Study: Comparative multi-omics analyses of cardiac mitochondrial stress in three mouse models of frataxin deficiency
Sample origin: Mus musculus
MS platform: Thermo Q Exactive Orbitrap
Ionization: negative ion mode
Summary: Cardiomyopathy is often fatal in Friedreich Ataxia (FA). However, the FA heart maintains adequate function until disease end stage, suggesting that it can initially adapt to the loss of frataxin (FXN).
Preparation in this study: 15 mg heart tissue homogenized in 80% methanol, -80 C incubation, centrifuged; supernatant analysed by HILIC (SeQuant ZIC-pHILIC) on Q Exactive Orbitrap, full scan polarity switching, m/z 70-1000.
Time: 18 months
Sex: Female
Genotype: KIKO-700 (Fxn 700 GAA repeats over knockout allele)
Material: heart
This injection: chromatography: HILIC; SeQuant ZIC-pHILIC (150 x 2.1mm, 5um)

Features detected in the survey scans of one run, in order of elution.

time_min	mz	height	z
14.08	238.981	2.9e4	-
14.08	434.851	1.5e4	-
14.08	238.910	1.4e4	-
14.08	166.993	1.3e4	-
14.10	785.026	3.0e4	-
14.10	181.014	1.7e4	-
14.10	108.997	1.4e4	-
14.12	303.083	4.3e4	-
14.12	588.074	4.1e4	-
14.12	274.872	2.2e4	-
14.12	276.109	1.5e4	-
14.15	313.004	4.0e4	-
14.15	807.008	2.6e4	-
14.15	260.963	1.7e4	-
14.15	444.032	1.3e4	-
14.15	137.072	1.2e4	-
14.17	127.034	1.5e4	-
14.17	73.899	1.4e4	-
14.17	192.103	1.4e4	-
14.19	333.029	3.8e4	-
14.19	276.937	1.4e4	-
14.19	173.118	1.3e4	-
14.19	138.067	1.2e4	-
14.21	687.050	1.1e5	1
14.21	136.007	3.1e4	-
14.21	709.032	2.9e4	-
14.21	763.044	2.2e4	-
14.21	276.941	1.5e4	-
14.21	328.925	1.4e4	-
14.21	197.045	1.3e4	-
14.24	261.073	5.0e4	-
14.24	189.124	4.1e4	-
14.24	217.980	3.9e4	-
14.24	243.062	1.6e4	-
14.24	358.942	1.3e4	-
14.24	189.040	1.2e4	-
14.26	260.976	7.5e4	-
14.26	387.045	6.4e4	-
14.26	149.989	1.8e4	-
14.26	118.969	1.5e4	-
14.28	195.906	2.7e4	-
14.28	388.993	2.6e4	-
14.28	143.054	1.4e4	-
14.30	311.050	3.1e4	-
14.30	282.957	2.9e4	-
14.30	283.029	2.5e4	-
14.30	292.958	1.3e4	-
14.32	395.088	7.2e4	1
14.32	223.020	4.0e4	-
14.32	272.883	2.3e4	-
14.32	409.027	1.7e4	-
14.32	172.958	1.5e4	-
14.32	239.962	1.4e4	-
14.32	156.925	1.3e4	-
14.35	247.057	9.4e4	-
14.35	229.046	2.8e4	-
14.35	288.950	1.9e4	-
14.35	181.009	1.8e4	-
14.35	214.981	1.5e4	-
14.35	207.009	1.3e4	-
14.35	208.054	1.2e4	-
14.37	210.972	3.7e4	-
14.37	299.006	2.8e4	-
14.37	186.965	2.4e4	-
14.39	205.035	1.3e5	-
14.39	132.995	1.9e4	-
14.39	100.012	1.5e4	-
14.42	336.878	3.2e4	-
14.42	158.127	1.3e4	-
14.42	98.036	1.2e4	-
14.44	216.918	1.3e5	-
14.44	744.083	6.2e4	1
14.44	314.896	3.9e4	-
14.44	208.937	2.7e4	-
14.44	254.904	2.3e4	-
14.44	252.915	2.2e4	-
14.44	232.979	2.0e4	-
14.44	148.015	1.9e4	-
14.44	272.914	1.7e4	-
14.44	185.045	1.4e4	-
14.46	155.010	2.1e4	-
14.46	149.036	1.7e4	-
14.46	292.905	1.5e4	-
14.46	199.097	1.2e4	-
14.48	264.942	6.8e4	-
14.48	166.975	3.5e4	-
14.48	114.030	1.7e4	-
14.48	148.023	1.5e4	-
14.48	187.025	1.4e4	-
14.48	198.077	1.4e4	-
14.48	138.039	1.3e4	-
14.48	161.009	1.3e4	-
14.50	320.977	3.8e4	-
14.50	194.915	2.8e4	-
14.50	177.048	2.2e4	-
14.50	304.962	2.0e4	-
14.50	154.919	1.9e4	-
14.50	198.927	1.8e4	-
14.50	197.885	1.6e4	-
14.50	218.913	1.6e4	-
